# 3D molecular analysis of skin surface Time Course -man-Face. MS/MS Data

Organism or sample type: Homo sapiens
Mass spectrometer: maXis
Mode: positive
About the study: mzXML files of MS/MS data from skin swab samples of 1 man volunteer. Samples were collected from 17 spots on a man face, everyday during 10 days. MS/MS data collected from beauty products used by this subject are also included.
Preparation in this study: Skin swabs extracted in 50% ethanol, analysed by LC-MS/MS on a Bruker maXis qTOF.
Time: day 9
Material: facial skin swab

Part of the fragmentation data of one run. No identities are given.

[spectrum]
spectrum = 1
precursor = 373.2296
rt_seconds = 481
mz	Rel. Int.
95.0855	76
148.1238	71
199.0604	100
211.2576	69
273.8197	57
301.2017	59
305.1837	59
345.2273	93
371.1645	78
371.2381	57

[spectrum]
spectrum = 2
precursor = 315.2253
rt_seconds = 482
mz	Rel. Int.
101.0549	15
106.0286	14
112.1312	17
124.1245	16
154.1648	15
188.9617	16
206.1223	23
258.7094	18
272.2901	18
315.2257	100

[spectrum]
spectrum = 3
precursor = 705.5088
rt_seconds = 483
mz	Rel. Int.
420.9937	9
430.9077	9
603.3658	11
669.4049	9
681.0652	10
683.3578	10
685.4614	8
694.8415	9
702.7439	11
705.5051	100

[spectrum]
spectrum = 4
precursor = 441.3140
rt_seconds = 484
mz	Rel. Int.
306.8893	98
374.2387	81
384.2071	81
388.3026	81
398.2607	92
403.2691	100
413.2785	69
430.7360	83
439.3181	96
439.3665	92

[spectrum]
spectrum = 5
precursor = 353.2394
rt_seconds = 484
mz	Rel. Int.
119.0506	42
139.1510	34
296.2854	45
313.2928	38
315.2215	37
331.3007	100
332.3070	58
348.0059	34
351.2361	37
353.2416	98

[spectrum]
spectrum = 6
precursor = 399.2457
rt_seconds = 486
mz	Rel. Int.
185.1861	12
187.0406	11
267.2038	8
311.9694	8
315.2191	12
327.2508	8
353.2357	10
397.2917	52
397.3757	12
399.2473	100

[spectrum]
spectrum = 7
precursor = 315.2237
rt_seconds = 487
mz	Rel. Int.
94.0789	10
168.0897	10
245.1488	10
271.2632	11
272.2719	21
274.1028	10
308.8905	9
312.0679	8
313.1235	9
315.2257	100

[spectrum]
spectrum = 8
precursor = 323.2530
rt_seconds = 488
mz	Rel. Int.
256.9711	46
283.8697	97
284.8094	100
303.2841	82
305.1732	97
321.1410	69
321.2302	74

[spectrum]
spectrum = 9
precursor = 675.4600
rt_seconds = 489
mz	Rel. Int.
260.8975	20
373.9350	22
608.8741	19
629.0265	22
654.0575	24
672.4967	22
673.0596	18
673.4144	18
673.7465	23
675.4641	100

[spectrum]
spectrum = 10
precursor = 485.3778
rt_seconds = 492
mz	Rel. Int.
214.1544	3
226.9589	3
231.1860	3
272.2048	3
285.1754	3
319.0399	3
437.1128	3
472.8389	3
483.3791	3
485.3806	100

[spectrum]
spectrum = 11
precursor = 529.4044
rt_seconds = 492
mz	Rel. Int.
142.9424	14
215.0349	11
227.9422	11
268.9440	11
322.8551	10
329.1763	12
463.1941	10
465.2122	13
495.8476	12
529.4074	100

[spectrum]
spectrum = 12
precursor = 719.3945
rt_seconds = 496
mz	Rel. Int.
174.9554	11
284.8564	11
301.2177	11
599.4545	27
634.8957	11
685.4468	11
697.7994	11
714.4749	11
717.4571	14
719.4001	100

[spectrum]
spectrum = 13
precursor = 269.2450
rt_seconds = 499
mz	Rel. Int.
123.1170	45
135.0518	50
157.1196	39
158.9636	45
167.1440	52
205.1966	87
223.2062	100
229.2120	52
255.2223	45
269.2470	53

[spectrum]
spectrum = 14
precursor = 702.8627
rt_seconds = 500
mz	Rel. Int.
226.9518	85
362.9261	57
430.9141	100
498.9062	91
566.8849	52
664.9482	40
665.9441	63
689.8983	40
699.9594	51
700.4672	52

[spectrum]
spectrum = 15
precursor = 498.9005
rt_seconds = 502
mz	Rel. Int.
226.7870	32
226.9494	100
227.9639	28
294.9378	33
295.0877	26
329.1942	27
362.9226	60
391.2143	27
430.9093	31
495.8365	28

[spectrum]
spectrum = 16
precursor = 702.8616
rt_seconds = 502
mz	Rel. Int.
227.9482	34
362.9277	44
430.9167	100
566.8969	35
601.6805	34
634.8686	38
698.7768	41
699.4825	65
699.9664	74
700.4656	31

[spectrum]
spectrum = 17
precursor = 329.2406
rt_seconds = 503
mz	Rel. Int.
193.8521	7
199.1922	7
216.2068	7
263.1299	8
268.2793	8
269.7574	9
285.2936	9
286.2812	8
287.2938	8
329.2407	100

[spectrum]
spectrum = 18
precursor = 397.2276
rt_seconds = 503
mz	Rel. Int.
126.9768	15
131.9337	19
135.9995	15
329.2406	100
330.2476	28
332.3616	18
339.1228	17
358.3102	16
367.2756	20
395.3102	30

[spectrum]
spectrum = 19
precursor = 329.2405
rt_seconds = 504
mz	Rel. Int.
105.1105	6
113.1346	10
120.0715	9
213.1101	6
217.1239	7
222.1234	7
268.2168	7
281.2733	7
286.2749	8
329.2431	100

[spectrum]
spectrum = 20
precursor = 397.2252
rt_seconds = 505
mz	Rel. Int.
111.0883	19
150.9519	19
182.9503	19
226.9518	21
267.7215	19
329.2429	55
330.2453	64
331.2560	31
395.3090	100
397.2209	20

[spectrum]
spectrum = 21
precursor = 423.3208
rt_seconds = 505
mz	Rel. Int.
147.0020	38
165.1712	33
341.2007	10
359.2001	22
360.3666	17
360.7823	6
377.4030	14
397.2133	34
421.2381	29
423.3210	100

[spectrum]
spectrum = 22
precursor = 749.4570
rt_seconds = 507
mz	Rel. Int.
226.9488	16
227.9514	18
413.1334	16
439.7468	17
447.9021	17
474.9445	20
683.4731	15
702.8503	22
747.4406	19
749.4622	100

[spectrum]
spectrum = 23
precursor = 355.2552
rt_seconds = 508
mz	Rel. Int.
154.0884	28
291.2714	24
293.0915	32
296.2758	27
311.2953	26
314.2944	27
315.1877	26
331.2905	36
334.2480	28
355.2600	100

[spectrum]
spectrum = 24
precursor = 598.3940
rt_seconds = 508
mz	Rel. Int.
393.1227	31
461.0512	32
465.2188	34
579.5296	31
587.4044	32
588.4178	28
590.4135	28
596.4206	65
596.8824	41
598.3946	100

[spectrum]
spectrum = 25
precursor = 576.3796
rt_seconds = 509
mz	Rel. Int.
241.2074	22
375.9084	26
509.2004	24
529.2908	26
530.9909	24
556.0363	31
563.7172	25
572.8362	21
574.4484	24
576.3852	100

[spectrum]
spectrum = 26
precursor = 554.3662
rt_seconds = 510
mz	Rel. Int.
240.9197	18
285.2391	15
422.8990	18
524.3557	51
543.8723	19
551.6653	18
552.2732	19
552.3513	17
552.4135	16
554.3710	100

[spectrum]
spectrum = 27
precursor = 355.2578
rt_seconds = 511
mz	Rel. Int.
100.0690	20
273.2598	20
285.2627	18
287.1786	19
294.2916	18
309.2859	19
313.3172	33
332.3107	18
353.2604	22
355.2600	100

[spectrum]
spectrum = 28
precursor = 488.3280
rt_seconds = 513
mz	Rel. Int.
226.9501	13
292.2299	14
354.9130	10
427.7267	10
477.3467	12
477.8339	13
485.3696	12
486.3422	9
486.3904	10
488.3297	100

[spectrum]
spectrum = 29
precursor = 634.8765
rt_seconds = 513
mz	Rel. Int.
158.9646	72
226.9486	100
362.9295	93
363.9310	46
430.9158	40
566.8878	30
605.3779	37
615.0634	30
631.3951	33
633.0967	31

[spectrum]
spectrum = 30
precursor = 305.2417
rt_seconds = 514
mz	Rel. Int.
95.0854	22
161.8550	12
289.0469	28
289.1045	14
298.1419	18
300.2075	24
305.2454	100

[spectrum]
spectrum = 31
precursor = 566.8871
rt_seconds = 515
mz	Rel. Int.
90.9755	32
108.0653	34
163.1362	26
181.1564	29
226.9506	99
284.2686	24
294.9368	47
362.9272	89
430.9103	100
432.9310	32

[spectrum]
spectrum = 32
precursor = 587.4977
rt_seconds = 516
mz	Rel. Int.
298.6852	15
305.2447	100
306.2466	25
307.2466	14
517.2620	14
553.3846	29
584.1426	21
584.8692	15
585.4662	15
585.8515	13

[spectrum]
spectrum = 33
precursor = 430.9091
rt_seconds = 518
mz	Rel. Int.
128.1099	12
158.9690	10
226.9534	100
227.9517	9
228.9576	9
294.9350	8
362.3383	9
362.9203	17
428.2944	9
429.2328	17

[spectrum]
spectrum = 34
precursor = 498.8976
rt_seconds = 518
mz	Rel. Int.
226.9520	100
227.0421	13
227.9509	16
228.9503	13
362.9320	23
430.9051	20
430.9283	17
458.1329	13
496.3306	15
497.3717	20

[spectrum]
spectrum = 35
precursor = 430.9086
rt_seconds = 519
mz	Rel. Int.
87.9580	15
137.0579	12
158.9655	13
184.1559	14
226.9529	100
227.9607	13
360.3445	13
362.9243	22
429.3049	16
429.3792	13

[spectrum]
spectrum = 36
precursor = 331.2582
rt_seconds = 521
mz	Rel. Int.
213.1654	19
217.8725	16
268.2821	32
285.0614	27
289.1487	19
313.1974	25
327.9175	15
329.2343	24
331.2604	100

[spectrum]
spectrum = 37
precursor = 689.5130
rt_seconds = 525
mz	Rel. Int.
458.3073	36
553.3738	45
553.8936	50
619.3802	39
664.4133	39
686.2861	45
686.4474	35
687.0894	36
687.4468	44
689.5150	100

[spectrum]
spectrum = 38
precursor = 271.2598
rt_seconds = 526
mz	Rel. Int.
103.0778	23
151.1475	25
167.1132	36
185.2294	27
201.0760	24
224.2016	28
225.2160	30
243.2324	100
246.0441	26
261.2412	45

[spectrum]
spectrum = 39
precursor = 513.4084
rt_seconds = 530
mz	Rel. Int.
226.9479	87
306.8862	59
378.8971	100
379.3466	66
379.9244	58
420.8800	46
449.2426	48
510.3371	62
510.8363	63
511.3988	85

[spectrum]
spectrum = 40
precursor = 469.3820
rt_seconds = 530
mz	Rel. Int.
268.9736	12
334.0258	18
360.3252	25
429.3045	7
436.1648	16
443.3268	29
451.4178	27
465.6607	7
469.3841	100

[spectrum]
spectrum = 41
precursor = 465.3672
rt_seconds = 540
mz	Rel. Int.
226.9516	19
229.8633	12
235.2049	14
254.2883	12
264.1673	16
364.7320	12
397.2447	16
413.7117	12
463.3096	14
465.3702	100

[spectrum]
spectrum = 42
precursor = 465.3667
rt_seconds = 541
mz	Rel. Int.
158.9664	14
227.9575	14
239.8400	17
357.1136	17
397.0787	26
398.2932	14
401.2938	23
463.2518	23
463.3575	22
465.3701	100

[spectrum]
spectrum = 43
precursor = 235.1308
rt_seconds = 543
mz	Rel. Int.
155.0312	12
189.8660	14
229.0557	13
235.1309	100

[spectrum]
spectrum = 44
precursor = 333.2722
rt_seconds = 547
mz	Rel. Int.
291.0876	24
331.1966	32
331.2269	31
333.2758	100

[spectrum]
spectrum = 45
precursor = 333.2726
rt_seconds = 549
mz	Rel. Int.
168.0047	26
191.1019	18
220.0784	21
226.9428	18
251.0898	30
261.0872	28
284.2520	38
311.7904	23
312.8914	23
333.2740	100

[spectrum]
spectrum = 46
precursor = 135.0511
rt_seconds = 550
mz	Rel. Int.
85.5903	100
90.6361	53
120.0824	90
121.0877	78

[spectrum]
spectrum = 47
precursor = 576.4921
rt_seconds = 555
mz	Rel. Int.
205.0922	17
256.8401	17
295.3169	18
334.2257	16
386.9784	17
424.2387	16
546.3400	20
574.3924	17
574.4306	18
576.4933	100

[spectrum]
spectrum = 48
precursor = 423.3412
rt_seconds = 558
mz	Rel. Int.
158.9636	17
216.9301	17
217.0797	14
271.9354	15
307.1229	2
337.8191	9
344.3177	17
420.4018	20
421.2347	6
423.3416	100

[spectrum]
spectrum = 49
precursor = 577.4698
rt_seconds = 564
mz	Rel. Int.
164.9227	78
184.8990	78
226.9485	80
242.2281	80
257.7562	100
375.8977	89
489.3261	98
538.2656	76
543.8906	78
575.3674	80

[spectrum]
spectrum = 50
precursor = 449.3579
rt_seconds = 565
mz	Rel. Int.
158.9610	29
188.9798	26
189.0820	22
370.8121	24
381.2820	27
381.3078	58
447.2320	23
447.2867	23
447.3500	29
449.3602	100

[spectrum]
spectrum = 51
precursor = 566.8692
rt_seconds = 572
mz	Rel. Int.
158.9637	25
226.9510	69
294.9387	29
346.0708	17
362.9284	86
430.9188	100
432.9074	15
563.4667	25
564.0193	18
564.4542	15

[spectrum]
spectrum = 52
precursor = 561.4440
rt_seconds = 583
mz	Rel. Int.
281.2935	35
282.2977	51
294.9615	44
310.3162	36
355.1866	36
558.4651	37
559.3939	55
559.4486	44
559.5607	41
561.4436	100

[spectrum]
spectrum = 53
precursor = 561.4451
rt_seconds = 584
mz	Rel. Int.
91.9579	51
277.1960	40
326.8624	42
353.2538	44
422.8792	42
424.1284	52
524.2978	40
526.8164	54
558.4841	48
561.4527	100

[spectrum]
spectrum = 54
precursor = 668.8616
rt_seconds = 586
mz	Rel. Int.
104.0582	40
227.0898	53
362.9306	80
498.9037	100
566.8727	44
647.0847	39
653.5865	41
665.4548	57
666.0917	51
667.0837	43
